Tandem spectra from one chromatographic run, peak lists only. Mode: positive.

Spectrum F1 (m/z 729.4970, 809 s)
mz | 105.0720 | 119.0879 | 125.0064 | 131.0842 | 133.1027 | 147.1158 | 149.1316 | 164.1542 | 173.1345 | 184.0750 | 185.0767 | 203.1456 | 224.1523 | 225.0687 | 233.0309 | 261.2171 | 262.2506 | 263.2314 | 275.2089 | 280.2635 | 282.1686 | 298.2726 | 307.2288 | 314.2626 | 321.2524 | 324.2108 | 335.2224 | 341.3015 | 357.2965 | 552.4988 | 553.5087 | 570.5027 | 587.5334 | 597.4992 | 598.4984 | 619.4725
RA | 8 | 8 | 9 | 8 | 8 | 9 | 8 | 8 | 21 | 100 | 7 | 9 | 7 | 7 | 10 | 11 | 16 | 8 | 11 | 32 | 10 | 9 | 23 | 14 | 10 | 8 | 19 | 8 | 8 | 50 | 10 | 11 | 8 | 8 | 8 | 15

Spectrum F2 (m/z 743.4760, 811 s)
mz | 86.0995 | 99.0459 | 133.1018 | 137.0566 | 148.9941 | 149.1007 | 160.1192 | 184.0746 | 187.1440 | 233.1952 | 255.1818 | 261.2148 | 263.2394 | 279.1747 | 303.2064 | 304.0377 | 304.2766 | 306.2874 | 307.2301 | 308.2948 | 309.2480 | 311.2592 | 337.2672 | 365.1389 | 366.3563 | 389.2436 | 411.1976 | 491.2650 | 491.3875 | 492.2443 | 493.2753 | 532.3901 | 572.4789 | 619.4765 | 708.3257 | 743.4713
RA | 4 | 4 | 5 | 5 | 6 | 4 | 7 | 33 | 5 | 5 | 5 | 5 | 9 | 5 | 5 | 4 | 5 | 12 | 7 | 6 | 9 | 6 | 6 | 7 | 5 | 6 | 5 | 22 | 4 | 5 | 21 | 5 | 5 | 7 | 5 | 100

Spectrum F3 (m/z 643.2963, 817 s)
mz | 119.0869 | 123.0842 | 145.1003 | 149.1332 | 159.1169 | 165.0791 | 186.1441 | 202.1682 | 233.0299 | 235.0633 | 239.0940 | 243.2090 | 280.0038 | 282.2815 | 283.2756 | 294.7671 | 300.8164 | 312.2797 | 320.3278 | 332.9765 | 337.1338 | 337.2948 | 340.2474 | 357.0052 | 377.1789 | 392.6591 | 397.0580 | 424.1555 | 424.2367 | 446.3604 | 463.7998 | 517.2467 | 517.3851 | 640.5598 | 643.2895
RA | 4 | 5 | 5 | 6 | 4 | 6 | 4 | 4 | 4 | 4 | 4 | 4 | 4 | 10 | 4 | 5 | 5 | 6 | 4 | 5 | 4 | 4 | 6 | 4 | 4 | 4 | 4 | 5 | 4 | 5 | 4 | 4 | 5 | 8 | 100

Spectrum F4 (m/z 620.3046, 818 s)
mz | 289.9458 | 331.9532 | 351.9619 | 393.9719 | 413.9762 | 415.9749 | 447.2175 | 455.9881 | 457.9814 | 459.2187 | 460.2273 | 461.2338 | 462.2392 | 473.2335 | 475.9934 | 477.9903 | 487.2508 | 492.2519 | 505.2267 | 515.2433 | 519.2404 | 533.2557 | 534.2570 | 540.0070 | 541.0101 | 547.2681 | 558.0175 | 561.2858 | 562.2904 | 563.2915 | 575.2646 | 589.2792 | 592.2684 | 593.2761 | 594.2800 | 620.2992
RA | 3 | 5 | 3 | 8 | 6 | 5 | 2 | 8 | 2 | 6 | 7 | 10 | 3 | 4 | 9 | 14 | 3 | 2 | 4 | 2 | 2 | 8 | 3 | 42 | 4 | 2 | 13 | 100 | 36 | 6 | 4 | 4 | 3 | 16 | 5 | 4

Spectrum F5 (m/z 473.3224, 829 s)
mz | 109.1001 | 118.0860 | 123.1180 | 131.0831 | 148.1269 | 163.1074 | 165.1191 | 172.0645 | 173.0351 | 177.1682 | 192.0685 | 205.1190 | 211.0901 | 213.1715 | 249.0677 | 250.0721 | 250.9108 | 270.0559 | 297.7029 | 300.2333 | 305.1287 | 306.1372 | 307.1357 | 319.1896 | 327.0587 | 331.9767 | 332.2235 | 361.1929 | 362.1606 | 362.1938 | 363.1805 | 400.2245 | 412.0516 | 417.2546 | 418.2689 | 418.4005
RA | 3 | 3 | 4 | 3 | 3 | 3 | 3 | 2 | 2 | 3 | 2 | 3 | 2 | 2 | 40 | 9 | 3 | 3 | 2 | 3 | 79 | 10 | 6 | 3 | 2 | 4 | 2 | 100 | 5 | 20 | 5 | 3 | 2 | 13 | 3 | 2

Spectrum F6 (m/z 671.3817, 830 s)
mz | 148.1240 | 151.0718 | 195.1328 | 207.1263 | 235.0338 | 237.1112 | 247.1430 | 253.1380 | 259.1838 | 269.1168 | 286.0264 | 288.0037 | 288.0302 | 293.1763 | 308.2955 | 309.2956 | 310.2977 | 316.2565 | 318.0541 | 319.2137 | 333.2048 | 335.2224 | 341.2350 | 346.0815 | 348.0807 | 357.2721 | 364.0919 | 366.0922 | 373.1368 | 391.2477 | 459.8847 | 493.4903 | 507.3898 | 639.3442 | 669.4728 | 671.3820
RA | 4 | 4 | 3 | 4 | 3 | 4 | 3 | 3 | 5 | 3 | 9 | 4 | 6 | 4 | 100 | 10 | 7 | 3 | 17 | 3 | 12 | 17 | 3 | 11 | 5 | 4 | 13 | 5 | 3 | 6 | 4 | 3 | 4 | 4 | 26 | 11

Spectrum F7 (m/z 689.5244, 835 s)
mz | 106.9661 | 123.1200 | 129.0846 | 137.1337 | 141.0815 | 147.0644 | 159.1200 | 165.0693 | 178.0099 | 184.0693 | 205.1143 | 213.1523 | 217.1929 | 231.2132 | 243.2170 | 253.1100 | 263.2415 | 273.1838 | 292.2568 | 297.2456 | 299.0631 | 310.1945 | 313.2777 | 317.1014 | 318.3031 | 321.9459 | 336.2213 | 348.2802 | 368.2286 | 407.2577 | 409.2644 | 477.2806 | 575.5028 | 576.5139 | 577.5140 | 689.5165
RA | 4 | 5 | 4 | 5 | 5 | 5 | 5 | 6 | 5 | 5 | 5 | 5 | 5 | 5 | 5 | 6 | 9 | 6 | 5 | 5 | 5 | 5 | 6 | 5 | 5 | 5 | 6 | 5 | 6 | 5 | 6 | 5 | 39 | 6 | 10 | 100

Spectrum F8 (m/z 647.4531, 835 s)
mz | 93.0771 | 97.1020 | 105.0683 | 115.9627 | 121.1030 | 147.0584 | 147.1210 | 179.1111 | 179.1420 | 207.1409 | 216.1051 | 250.1889 | 256.0959 | 268.1577 | 274.8499 | 275.1231 | 278.3028 | 281.1767 | 285.1846 | 302.9544 | 304.3723 | 307.3095 | 311.1415 | 313.2663 | 314.2728 | 323.9856 | 329.1552 | 335.1807 | 336.1836 | 383.2890 | 391.2094 | 392.2104 | 519.4077 | 528.7955 | 645.4895 | 647.4474
RA | 4 | 4 | 6 | 4 | 5 | 4 | 4 | 4 | 4 | 5 | 6 | 4 | 4 | 4 | 4 | 4 | 5 | 5 | 4 | 4 | 4 | 6 | 4 | 9 | 5 | 4 | 4 | 58 | 14 | 4 | 32 | 7 | 4 | 4 | 16 | 100

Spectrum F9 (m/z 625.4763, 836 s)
mz | 289.9443 | 290.9284 | 291.9390 | 329.9569 | 331.9531 | 351.9621 | 353.9597 | 373.9664 | 393.9714 | 394.9782 | 413.9767 | 414.9838 | 415.9718 | 455.9875 | 456.9910 | 457.9851 | 475.9936 | 476.9963 | 477.9908 | 478.9948 | 540.0067 | 541.0084 | 542.0133 | 558.0155 | 559.0206 | 622.0291 | 623.0311
RA | 2 | 1 | 1 | 1 | 2 | 2 | 1 | 1 | 4 | 1 | 3 | 1 | 2 | 3 | 1 | 1 | 4 | 2 | 8 | 2 | 15 | 5 | 1 | 5 | 2 | 100 | 43

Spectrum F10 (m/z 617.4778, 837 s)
mz | 125.9898 | 183.1414 | 206.9756 | 217.1196 | 220.8879 | 269.9309 | 270.9184 | 272.9336 | 285.1792 | 300.2118 | 309.9444 | 317.2109 | 329.9529 | 331.9615 | 333.9498 | 335.2227 | 336.2220 | 339.2493 | 340.2515 | 351.9631 | 353.9621 | 373.9659 | 385.1818 | 391.9812 | 393.9763 | 413.9807 | 415.9727 | 431.3220 | 458.0021 | 475.9997 | 477.9896 | 539.9515 | 540.0055 | 558.0189 | 561.2808 | 617.4747
RA | 9 | 8 | 8 | 8 | 9 | 12 | 10 | 8 | 9 | 9 | 8 | 16 | 19 | 14 | 8 | 14 | 14 | 18 | 10 | 10 | 13 | 17 | 8 | 10 | 13 | 19 | 16 | 8 | 11 | 34 | 22 | 13 | 82 | 39 | 18 | 100

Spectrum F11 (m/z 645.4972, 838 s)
mz | 83.0872 | 97.0977 | 128.9969 | 129.0779 | 131.0582 | 161.1359 | 164.1498 | 165.1133 | 167.0462 | 172.1022 | 177.1693 | 189.1283 | 207.1396 | 222.0813 | 223.9257 | 233.1162 | 259.2054 | 264.0379 | 277.1863 | 286.0470 | 304.1908 | 313.1364 | 335.1823 | 335.2648 | 342.2077 | 349.2796 | 351.1755 | 367.1367 | 391.2206 | 470.3737 | 479.3662 | 519.4094 | 520.4065 | 523.4325 | 549.4730 | 645.4902
RA | 6 | 6 | 6 | 6 | 5 | 9 | 6 | 6 | 6 | 7 | 6 | 5 | 6 | 6 | 5 | 5 | 6 | 10 | 9 | 6 | 6 | 7 | 6 | 8 | 7 | 8 | 6 | 8 | 6 | 5 | 6 | 9 | 6 | 6 | 6 | 100

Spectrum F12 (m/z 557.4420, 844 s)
mz | 88.9111 | 123.0400 | 126.9217 | 133.0989 | 136.0918 | 145.0995 | 154.9881 | 159.1256 | 163.1114 | 197.9579 | 218.1118 | 253.1150 | 279.2242 | 280.1284 | 323.1718 | 325.1664 | 329.7600 | 352.1757 | 417.2133 | 427.3517 | 495.4968 | 537.3651 | 555.4568 | 557.4363
RA | 6 | 6 | 5 | 6 | 6 | 7 | 6 | 7 | 6 | 7 | 6 | 5 | 6 | 6 | 6 | 6 | 6 | 6 | 6 | 6 | 6 | 6 | 6 | 100

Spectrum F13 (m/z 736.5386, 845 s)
mz | 109.0983 | 133.1060 | 145.0858 | 145.1036 | 163.1105 | 164.0766 | 165.0871 | 175.1516 | 184.0360 | 184.0732 | 185.0787 | 202.1680 | 213.1569 | 219.0972 | 229.1582 | 264.2358 | 264.2706 | 272.0527 | 282.2753 | 287.8454 | 304.2589 | 305.2664 | 306.2683 | 309.1364 | 320.2608 | 333.2223 | 334.0282 | 338.1782 | 345.2737 | 375.2523 | 536.5104 | 537.5086 | 554.5193 | 555.5392 | 627.4674 | 736.5340
RA | 1 | 1 | 1 | 1 | 2 | 1 | 1 | 2 | 2 | 14 | 2 | 2 | 1 | 1 | 2 | 1 | 2 | 1 | 4 | 1 | 2 | 2 | 1 | 2 | 1 | 1 | 1 | 1 | 1 | 2 | 2 | 1 | 3 | 2 | 5 | 100

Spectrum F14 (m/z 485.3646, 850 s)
mz | 102.0925 | 137.0972 | 137.8411 | 161.0983 | 164.1544 | 200.2181 | 228.2332 | 249.1693 | 251.9550 | 255.2285 | 256.2418 | 283.0338 | 283.2615 | 284.2535 | 285.2878 | 292.9778 | 300.1934 | 310.0910 | 337.2724 | 339.0781 | 361.2504 | 451.6747 | 452.0020 | 483.3829 | 485.3587
RA | 9 | 7 | 5 | 4 | 6 | 4 | 4 | 5 | 5 | 8 | 6 | 5 | 14 | 6 | 6 | 4 | 4 | 5 | 6 | 5 | 4 | 6 | 5 | 21 | 100

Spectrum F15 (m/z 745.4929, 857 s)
mz | 97.0297 | 115.0774 | 123.1196 | 149.0026 | 165.0966 | 167.0562 | 184.0734 | 195.0015 | 207.0900 | 244.2265 | 246.8327 | 284.1086 | 307.2369 | 308.2285 | 311.2553 | 342.7906 | 352.2611 | 359.0598 | 387.2164 | 491.2630 | 492.2674 | 493.2651 | 495.2411 | 495.2898 | 496.3029 | 550.5171 | 551.3833 | 551.5319 | 575.5049 | 617.4504 | 619.4672 | 620.4865 | 725.4713 | 742.6172 | 743.4749 | 745.4879
RA | 2 | 2 | 3 | 2 | 3 | 2 | 33 | 3 | 2 | 2 | 2 | 2 | 3 | 2 | 5 | 2 | 2 | 2 | 2 | 27 | 10 | 2 | 2 | 9 | 4 | 8 | 2 | 3 | 4 | 3 | 4 | 2 | 2 | 2 | 2 | 100

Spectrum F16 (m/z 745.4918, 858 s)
mz | 91.0367 | 121.0998 | 123.1147 | 135.1173 | 145.0510 | 148.9995 | 151.0779 | 184.0734 | 185.0392 | 185.0778 | 189.1655 | 233.1906 | 307.2275 | 307.3222 | 311.2562 | 312.2672 | 418.9821 | 491.2630 | 492.1958 | 492.2599 | 493.2669 | 495.2079 | 495.2948 | 496.2972 | 550.5229 | 551.5203 | 575.5052 | 576.5068 | 595.4673 | 601.5131 | 617.4562 | 618.4541 | 619.4769 | 742.5729 | 743.4252 | 745.4843
RA | 1 | 1 | 1 | 2 | 1 | 1 | 1 | 12 | 2 | 2 | 1 | 1 | 2 | 1 | 1 | 1 | 1 | 29 | 1 | 5 | 3 | 1 | 11 | 4 | 3 | 1 | 1 | 1 | 1 | 1 | 2 | 2 | 1 | 1 | 1 | 100

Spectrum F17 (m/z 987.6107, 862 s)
mz | 109.0963 | 130.0680 | 144.0007 | 175.1131 | 207.1153 | 208.8121 | 229.1550 | 264.0678 | 302.2574 | 313.1289 | 313.1667 | 313.2606 | 313.3390 | 322.7477 | 335.2868 | 349.2080 | 350.7312 | 351.2431 | 365.1087 | 365.2834 | 369.3405 | 373.1857 | 404.1415 | 550.2137 | 650.2626 | 671.3820 | 681.3328 | 682.3452 | 703.6541 | 709.3485 | 710.3579 | 799.4073 | 806.8010 | 815.3482 | 857.1080 | 984.6692
RA | 82 | 64 | 68 | 86 | 68 | 64 | 80 | 69 | 93 | 66 | 79 | 69 | 62 | 78 | 77 | 66 | 64 | 92 | 74 | 70 | 76 | 84 | 65 | 86 | 63 | 65 | 100 | 97 | 65 | 84 | 66 | 62 | 70 | 68 | 70 | 70

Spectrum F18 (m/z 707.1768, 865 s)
mz | 106.0752 | 107.0888 | 134.9840 | 145.0988 | 147.1209 | 167.0581 | 184.0735 | 185.0775 | 223.0642 | 224.0633 | 225.0423 | 261.2256 | 285.0068 | 286.0142 | 287.0097 | 299.0643 | 300.0677 | 301.0615 | 304.0205 | 337.2784 | 355.0718 | 356.0362 | 356.0702 | 357.0676 | 358.0640 | 359.0336 | 361.0262 | 362.0280 | 373.0999 | 429.0780 | 432.0881 | 575.5012 | 595.4651 | 597.4855 | 705.5126 | 707.1675
RA | 2 | 2 | 4 | 3 | 2 | 3 | 13 | 4 | 5 | 3 | 4 | 3 | 2 | 3 | 3 | 6 | 6 | 5 | 2 | 4 | 9 | 2 | 5 | 11 | 3 | 4 | 4 | 3 | 2 | 3 | 2 | 4 | 5 | 12 | 2 | 100

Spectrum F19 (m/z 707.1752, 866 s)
mz | 167.0574 | 168.0560 | 184.0738 | 223.0635 | 224.0638 | 225.0573 | 226.0551 | 227.0411 | 281.0535 | 285.0099 | 286.0124 | 287.0072 | 297.0789 | 299.0643 | 300.0621 | 301.0598 | 302.0594 | 343.0228 | 355.0705 | 356.0687 | 357.0686 | 358.0661 | 359.0291 | 360.0288 | 361.0275 | 362.0263 | 371.1023 | 373.1005 | 431.0912 | 432.0862 | 575.5026 | 595.4739 | 596.4773 | 597.4875 | 598.4829 | 707.1684
RA | 3 | 1 | 5 | 8 | 4 | 4 | 2 | 3 | 2 | 4 | 2 | 4 | 2 | 6 | 6 | 5 | 1 | 1 | 7 | 8 | 12 | 5 | 6 | 3 | 7 | 2 | 2 | 2 | 2 | 2 | 1 | 2 | 2 | 4 | 2 | 100

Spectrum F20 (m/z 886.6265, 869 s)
mz | 114.9673 | 166.1829 | 189.1684 | 215.1894 | 231.2036 | 234.1903 | 236.0817 | 243.2130 | 259.2063 | 283.0173 | 304.1558 | 305.9786 | 307.9736 | 323.2777 | 337.2713 | 339.2635 | 341.2877 | 342.2719 | 342.3011 | 357.2776 | 358.2833 | 494.2386 | 494.3270 | 494.7507 | 495.3254 | 496.3346 | 496.3747 | 604.8187 | 645.4572 | 762.3711 | 850.6046 | 868.5994 | 883.5132 | 884.5361 | 884.6003 | 886.6157
RA | 3 | 3 | 3 | 3 | 3 | 3 | 3 | 4 | 3 | 3 | 3 | 5 | 3 | 8 | 3 | 4 | 12 | 3 | 3 | 14 | 5 | 3 | 100 | 2 | 24 | 5 | 3 | 3 | 3 | 2 | 8 | 3 | 3 | 8 | 53 | 8

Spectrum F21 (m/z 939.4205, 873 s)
mz | 127.0391 | 130.0538 | 146.9811 | 152.8866 | 156.9577 | 184.0679 | 233.1642 | 239.0144 | 242.0949 | 271.9646 | 292.8671 | 295.1523 | 300.0135 | 306.2894 | 437.1729 | 478.9480 | 519.2882 | 591.1410 | 771.5020 | 772.5002 | 773.5132 | 935.1694
RA | 6 | 7 | 5 | 5 | 5 | 5 | 5 | 5 | 5 | 5 | 5 | 5 | 5 | 6 | 5 | 5 | 6 | 9 | 100 | 49 | 19 | 5

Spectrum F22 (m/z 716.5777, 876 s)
mz | 122.0997 | 131.0880 | 135.1199 | 146.1076 | 151.1151 | 151.1487 | 164.1535 | 184.0324 | 184.0751 | 201.1592 | 207.9665 | 215.1755 | 219.2142 | 231.1785 | 239.2295 | 247.2421 | 248.2480 | 264.2664 | 272.2629 | 282.2814 | 283.2839 | 291.1970 | 293.2108 | 405.2823 | 416.3182 | 421.8242 | 430.3693 | 507.4052 | 518.4977 | 536.4183 | 536.5062 | 537.5089 | 538.5138 | 554.5129 | 597.4816 | 603.4567
RA | 6 | 6 | 7 | 7 | 6 | 9 | 6 | 6 | 38 | 6 | 6 | 8 | 6 | 6 | 6 | 13 | 6 | 6 | 15 | 37 | 10 | 7 | 6 | 7 | 6 | 6 | 6 | 7 | 10 | 6 | 100 | 53 | 15 | 12 | 6 | 6

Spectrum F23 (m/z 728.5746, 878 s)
mz | 107.0873 | 133.0942 | 134.9805 | 145.1079 | 156.9686 | 179.1414 | 184.0734 | 237.2278 | 259.2289 | 259.2470 | 260.2397 | 264.2674 | 272.2600 | 276.2694 | 277.2709 | 278.2818 | 294.2852 | 311.2849 | 313.2694 | 314.2877 | 365.1937 | 368.3135 | 456.3228 | 474.0874 | 530.4911 | 548.5173 | 549.5053 | 595.4596 | 596.4986 | 597.4847 | 613.4594 | 617.4557 | 619.4621 | 711.5466 | 713.4885 | 725.5163
RA | 6 | 6 | 16 | 6 | 6 | 7 | 36 | 6 | 10 | 14 | 6 | 9 | 26 | 100 | 15 | 10 | 12 | 9 | 13 | 6 | 7 | 11 | 6 | 7 | 14 | 16 | 11 | 9 | 9 | 10 | 7 | 10 | 9 | 10 | 8 | 7

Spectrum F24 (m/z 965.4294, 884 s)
mz | 151.1016 | 205.1241 | 273.2616 | 342.2455 | 425.2133 | 455.9775 | 471.0220 | 519.2922 | 534.2638 | 556.2092 | 697.5377 | 698.5671 | 797.3637 | 797.5161 | 798.5251 | 799.4800 | 799.5239
RA | 6 | 5 | 6 | 6 | 5 | 5 | 6 | 9 | 5 | 8 | 5 | 6 | 5 | 100 | 51 | 7 | 26

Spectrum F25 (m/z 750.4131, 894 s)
mz | 81.0720 | 121.1027 | 131.0824 | 147.1089 | 157.1255 | 173.0500 | 181.1243 | 184.0740 | 189.1234 | 197.0944 | 210.9630 | 213.1415 | 217.1745 | 239.2311 | 261.2094 | 277.2530 | 313.2669 | 314.1955 | 333.2387 | 335.2639 | 360.2833 | 371.1682 | 389.1882 | 438.2482 | 546.6353 | 607.4536 | 617.4897 | 618.4794 | 693.3485 | 694.3713 | 695.3521 | 709.3786 | 710.3046 | 710.3818 | 711.3810 | 712.3819
RA | 3 | 3 | 3 | 3 | 4 | 3 | 3 | 10 | 3 | 3 | 3 | 3 | 3 | 3 | 4 | 3 | 7 | 3 | 3 | 6 | 3 | 3 | 3 | 4 | 3 | 3 | 4 | 4 | 6 | 3 | 4 | 100 | 4 | 54 | 52 | 12

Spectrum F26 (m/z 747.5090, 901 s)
mz | 109.1055 | 113.1309 | 127.0393 | 149.0020 | 155.0195 | 161.1329 | 165.1217 | 175.1147 | 184.0757 | 185.0759 | 189.1540 | 205.0755 | 221.1164 | 233.1983 | 241.1236 | 263.2352 | 313.2703 | 323.1874 | 335.2646 | 337.2718 | 357.2727 | 453.0865 | 469.2721 | 494.4832 | 564.0722 | 573.4818 | 576.5015 | 587.5048 | 604.4432 | 619.4641 | 633.4490 | 634.4395 | 709.3781 | 710.3826 | 711.4020 | 747.4999
RA | 3 | 3 | 3 | 5 | 5 | 4 | 3 | 4 | 18 | 3 | 3 | 3 | 4 | 3 | 4 | 4 | 4 | 4 | 6 | 4 | 3 | 3 | 4 | 3 | 3 | 3 | 3 | 4 | 4 | 4 | 10 | 3 | 100 | 25 | 4 | 26

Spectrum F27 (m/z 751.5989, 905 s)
mz | 119.0861 | 149.1349 | 163.1485 | 179.1359 | 184.0748 | 189.1616 | 195.0629 | 195.1405 | 215.1821 | 221.1457 | 224.1678 | 247.1662 | 261.1869 | 277.2459 | 312.2814 | 321.2591 | 329.2557 | 339.2736 | 342.2862 | 347.1825 | 357.2796 | 358.2826 | 359.2896 | 625.4372 | 627.4427 | 693.3415 | 694.3640 | 695.3480 | 709.3790 | 710.2650 | 710.3136 | 710.3849 | 711.2822 | 711.3801 | 712.3820 | 713.3636
RA | 3 | 3 | 4 | 3 | 3 | 5 | 5 | 3 | 3 | 4 | 3 | 5 | 3 | 3 | 3 | 3 | 3 | 5 | 3 | 4 | 60 | 14 | 7 | 5 | 3 | 4 | 4 | 4 | 100 | 3 | 4 | 51 | 4 | 68 | 22 | 3

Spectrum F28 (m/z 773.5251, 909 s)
mz | 119.0293 | 125.0015 | 127.0372 | 165.0542 | 177.1166 | 182.9756 | 184.0735 | 237.2360 | 240.1737 | 277.1801 | 298.0316 | 303.1078 | 311.2617 | 313.2769 | 335.2212 | 357.1896 | 408.1705 | 413.1606 | 413.1997 | 431.1993 | 447.3859 | 493.2872 | 495.2919 | 496.2857 | 519.2936 | 520.2977 | 521.3031 | 529.1613 | 613.4199 | 613.4602 | 719.5152 | 729.4512 | 752.4776 | 771.4634 | 771.5796 | 773.5171
RA | 2 | 3 | 1 | 2 | 2 | 2 | 10 | 1 | 2 | 3 | 1 | 2 | 2 | 2 | 2 | 2 | 2 | 1 | 2 | 2 | 2 | 2 | 16 | 4 | 17 | 3 | 3 | 2 | 2 | 2 | 2 | 2 | 2 | 2 | 2 | 100

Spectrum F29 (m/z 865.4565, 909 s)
mz | 141.0934 | 145.0894 | 157.1270 | 184.0719 | 219.1491 | 220.7903 | 226.9644 | 283.1027 | 293.1320 | 311.3004 | 323.2531 | 332.9613 | 344.1382 | 376.1676 | 395.2456 | 435.2624 | 449.2736 | 463.2372 | 463.2828 | 470.2668 | 509.2747 | 527.1230 | 528.0956 | 543.3101 | 551.0992 | 674.5414 | 697.4255 | 697.5369 | 698.5449 | 699.4286 | 699.5411 | 700.5450 | 745.5168 | 764.4180 | 775.4155 | 862.1515
RA | 4 | 4 | 3 | 6 | 4 | 3 | 3 | 3 | 3 | 3 | 8 | 4 | 3 | 6 | 4 | 4 | 3 | 3 | 5 | 4 | 4 | 4 | 3 | 3 | 3 | 3 | 5 | 100 | 56 | 3 | 18 | 4 | 4 | 4 | 3 | 3

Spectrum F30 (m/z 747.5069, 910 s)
mz | 109.0995 | 131.0854 | 145.0509 | 145.0962 | 159.1176 | 161.1331 | 184.0753 | 203.0528 | 203.1796 | 215.1780 | 239.2413 | 243.0853 | 249.1844 | 307.2259 | 308.2373 | 311.2556 | 313.2714 | 314.2749 | 335.2587 | 357.2778 | 359.2925 | 373.2780 | 491.2650 | 492.2637 | 493.2655 | 497.3121 | 498.3154 | 499.3162 | 575.5007 | 633.4610 | 646.4152 | 693.3577 | 709.2945 | 709.3780 | 710.3723 | 747.4998
RA | 1 | 1 | 1 | 1 | 1 | 1 | 3 | 1 | 1 | 1 | 2 | 1 | 2 | 2 | 1 | 2 | 3 | 1 | 1 | 7 | 2 | 1 | 21 | 7 | 2 | 10 | 2 | 1 | 2 | 1 | 1 | 1 | 1 | 13 | 1 | 100

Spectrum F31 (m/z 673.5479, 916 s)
mz | 107.0840 | 109.1033 | 119.0855 | 149.1345 | 153.1252 | 161.1316 | 163.1470 | 165.1331 | 167.1036 | 175.1467 | 189.1609 | 193.1588 | 201.1627 | 203.1779 | 215.1776 | 217.1954 | 221.1550 | 239.1931 | 245.2237 | 247.1674 | 253.2523 | 254.8587 | 261.1870 | 263.2390 | 281.2490 | 282.2507 | 299.2102 | 299.2578 | 300.2585 | 301.2654 | 321.2516 | 339.2766 | 357.2811 | 358.2818 | 359.2909 | 377.2572
RA | 9 | 13 | 11 | 11 | 8 | 12 | 8 | 9 | 9 | 11 | 12 | 8 | 15 | 8 | 9 | 8 | 13 | 8 | 11 | 18 | 20 | 8 | 21 | 25 | 17 | 11 | 10 | 100 | 15 | 11 | 15 | 13 | 77 | 15 | 13 | 8

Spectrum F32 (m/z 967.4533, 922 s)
mz | 105.1134 | 141.8480 | 148.8694 | 157.1200 | 164.0692 | 165.1312 | 168.8224 | 223.1054 | 235.9733 | 239.2507 | 253.1620 | 271.8388 | 277.9455 | 308.1613 | 338.9108 | 344.1585 | 370.0440 | 380.8471 | 381.7212 | 389.2429 | 404.7694 | 436.9703 | 444.1322 | 482.3268 | 519.3052 | 521.2972 | 570.1084 | 703.1707 | 793.6806 | 799.4178 | 799.5345 | 800.3815 | 800.4714 | 800.5395 | 801.5359 | 949.6419
RA | 3 | 3 | 3 | 4 | 3 | 3 | 3 | 3 | 3 | 3 | 3 | 4 | 3 | 4 | 3 | 3 | 3 | 3 | 3 | 4 | 3 | 3 | 3 | 3 | 6 | 5 | 3 | 3 | 3 | 3 | 100 | 3 | 6 | 47 | 15 | 3

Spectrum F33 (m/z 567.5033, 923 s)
mz | 117.0926 | 123.1175 | 127.0746 | 127.1376 | 135.1155 | 157.1046 | 163.9142 | 180.0462 | 181.1639 | 185.1308 | 193.0818 | 208.9989 | 223.0219 | 237.2243 | 259.2047 | 281.2980 | 282.2783 | 283.2827 | 284.2812 | 284.8198 | 285.3009 | 299.3086 | 300.3073 | 307.1978 | 309.3293 | 310.3102 | 311.2285 | 311.2600 | 311.3150 | 312.3009 | 313.2735 | 313.3044 | 328.3450 | 341.3089 | 391.3727 | 565.5802
RA | 5 | 5 | 5 | 5 | 7 | 8 | 5 | 5 | 5 | 6 | 5 | 5 | 5 | 5 | 5 | 7 | 98 | 16 | 5 | 6 | 5 | 19 | 6 | 5 | 10 | 100 | 6 | 17 | 22 | 5 | 12 | 5 | 7 | 5 | 6 | 7

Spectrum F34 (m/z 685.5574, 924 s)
mz | 107.0886 | 135.1146 | 139.1085 | 145.1004 | 149.1336 | 151.1507 | 155.1765 | 163.1469 | 167.0717 | 169.0288 | 177.1613 | 179.1441 | 187.0358 | 210.9163 | 237.1082 | 239.2383 | 259.2050 | 261.2269 | 284.8190 | 291.2261 | 312.2645 | 313.2726 | 331.2668 | 333.2883 | 337.2733 | 339.2772 | 346.8554 | 352.2488 | 362.2726 | 571.3864 | 571.4723 | 572.4809 | 575.5031 | 576.4989 | 683.5287 | 685.5521
RA | 7 | 10 | 6 | 8 | 7 | 7 | 6 | 7 | 7 | 27 | 6 | 6 | 8 | 6 | 7 | 12 | 11 | 6 | 6 | 6 | 7 | 10 | 20 | 7 | 7 | 5 | 5 | 6 | 6 | 7 | 21 | 14 | 41 | 6 | 9 | 100

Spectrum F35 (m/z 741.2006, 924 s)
mz | 149.0449 | 150.0503 | 167.0544 | 168.0556 | 184.0708 | 225.0438 | 226.0489 | 239.0968 | 240.0959 | 262.2533 | 267.0018 | 281.0510 | 282.0506 | 283.0493 | 299.0621 | 300.0616 | 301.0543 | 304.2624 | 306.2881 | 341.0197 | 342.0191 | 342.9937 | 344.9772 | 346.9779 | 355.0724 | 359.0310 | 360.0311 | 361.0282 | 362.0262 | 415.0414 | 416.0398 | 429.0887 | 430.0898 | 544.4874 | 629.4737 | 630.4852
RA | 19 | 9 | 45 | 9 | 12 | 39 | 11 | 38 | 8 | 15 | 10 | 26 | 10 | 8 | 100 | 39 | 17 | 15 | 8 | 19 | 8 | 7 | 17 | 10 | 14 | 47 | 9 | 21 | 8 | 26 | 14 | 12 | 8 | 7 | 12 | 7

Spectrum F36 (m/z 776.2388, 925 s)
mz | 147.0664 | 167.0550 | 223.0641 | 224.0657 | 225.0446 | 227.0372 | 239.0956 | 267.0005 | 281.0505 | 285.0101 | 286.0113 | 287.0114 | 297.0800 | 299.0618 | 300.0623 | 301.0610 | 303.0250 | 341.0189 | 342.0214 | 344.9789 | 355.0706 | 356.0715 | 357.0704 | 358.0716 | 359.0279 | 360.0313 | 361.0297 | 371.1000 | 372.1017 | 373.0914 | 415.0342 | 429.0905 | 430.0905 | 431.0894 | 445.1206 | 446.1213
RA | 3 | 9 | 32 | 6 | 11 | 3 | 4 | 5 | 11 | 22 | 7 | 4 | 10 | 54 | 11 | 7 | 4 | 8 | 4 | 2 | 100 | 28 | 15 | 5 | 36 | 13 | 10 | 26 | 7 | 7 | 4 | 18 | 10 | 4 | 6 | 3

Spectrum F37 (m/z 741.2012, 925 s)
mz | 147.0653 | 149.0460 | 150.0459 | 167.0561 | 168.0569 | 207.0334 | 221.0858 | 225.0437 | 226.0432 | 239.0962 | 240.0950 | 281.0511 | 282.0543 | 285.0098 | 287.0085 | 299.0631 | 300.0628 | 301.0591 | 304.2657 | 306.2851 | 341.0213 | 342.0194 | 344.9761 | 345.9749 | 355.0724 | 356.0737 | 357.0668 | 359.0302 | 360.0300 | 361.0279 | 415.0366 | 416.0400 | 417.0313 | 429.0866 | 430.0891 | 431.0869
RA | 5 | 19 | 3 | 35 | 4 | 3 | 7 | 28 | 3 | 35 | 7 | 15 | 4 | 11 | 3 | 100 | 18 | 10 | 3 | 3 | 10 | 4 | 16 | 4 | 12 | 5 | 3 | 44 | 17 | 6 | 21 | 10 | 7 | 6 | 3 | 3

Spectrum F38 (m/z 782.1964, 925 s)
mz | 125.0028 | 167.0592 | 184.0739 | 185.0760 | 186.0763 | 223.0652 | 224.0661 | 225.0641 | 227.0426 | 285.0176 | 286.0179 | 287.0094 | 299.0627 | 300.0670 | 301.0608 | 331.2571 | 355.0756 | 356.0707 | 357.0675 | 358.0701 | 359.0273 | 359.0695 | 360.0301 | 361.0265 | 362.0244 | 371.1046 | 372.0997 | 373.0977 | 374.0948 | 430.0860 | 431.0828 | 432.0843 | 447.1205 | 782.1904
RA | 2 | 1 | 100 | 3 | 1 | 3 | 1 | 3 | 1 | 1 | 2 | 2 | 3 | 2 | 4 | 1 | 3 | 4 | 6 | 4 | 1 | 2 | 3 | 4 | 3 | 1 | 1 | 4 | 1 | 1 | 1 | 1 | 1 | 36

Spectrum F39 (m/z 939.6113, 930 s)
mz | 188.1140 | 233.1844 | 251.2520 | 252.2949 | 256.2627 | 262.9099 | 265.0919 | 265.7039 | 286.8432 | 298.2086 | 313.2819 | 315.2795 | 330.8640 | 337.2852 | 359.2251 | 365.1001 | 374.4402 | 424.1570 | 471.0695 | 523.0516 | 575.4998 | 577.1684 | 590.0767 | 601.3028 | 608.4404 | 640.2194 | 649.4207 | 659.3499 | 659.3936 | 660.3839 | 683.2910 | 683.3575 | 777.5243 | 805.0323 | 937.6941 | 939.6002
RA | 2 | 2 | 2 | 2 | 3 | 2 | 2 | 2 | 2 | 2 | 4 | 2 | 2 | 2 | 2 | 2 | 2 | 3 | 2 | 2 | 2 | 2 | 3 | 2 | 2 | 2 | 2 | 6 | 5 | 4 | 3 | 6 | 3 | 2 | 2 | 100

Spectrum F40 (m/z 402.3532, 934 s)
mz | 77.0422 | 105.0339 | 108.0582 | 116.9690 | 121.0660 | 133.9752 | 135.9728 | 136.0517 | 137.0589 | 137.9666 | 138.0675 | 139.0660 | 148.9628 | 149.0615 | 149.1000 | 149.9816 | 150.0663 | 151.9588 | 159.0769 | 163.0794 | 164.0815 | 175.0697 | 176.0805 | 177.0906 | 178.0943 | 178.9854 | 179.0939 | 191.1095 | 192.1126 | 206.1174 | 262.1864 | 276.2133 | 329.0478 | 334.2274 | 400.2787 | 402.3491
RA | 5 | 6 | 17 | 5 | 9 | 12 | 6 | 49 | 81 | 7 | 40 | 6 | 7 | 7 | 10 | 5 | 11 | 5 | 9 | 10 | 7 | 5 | 5 | 100 | 12 | 5 | 6 | 7 | 7 | 5 | 6 | 7 | 5 | 5 | 6 | 24

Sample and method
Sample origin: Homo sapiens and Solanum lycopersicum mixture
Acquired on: maXis
Serum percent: 20
Material: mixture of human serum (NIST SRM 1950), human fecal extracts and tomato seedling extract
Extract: 70/30 methanol/water, SPE Oasis HLB
Dataset: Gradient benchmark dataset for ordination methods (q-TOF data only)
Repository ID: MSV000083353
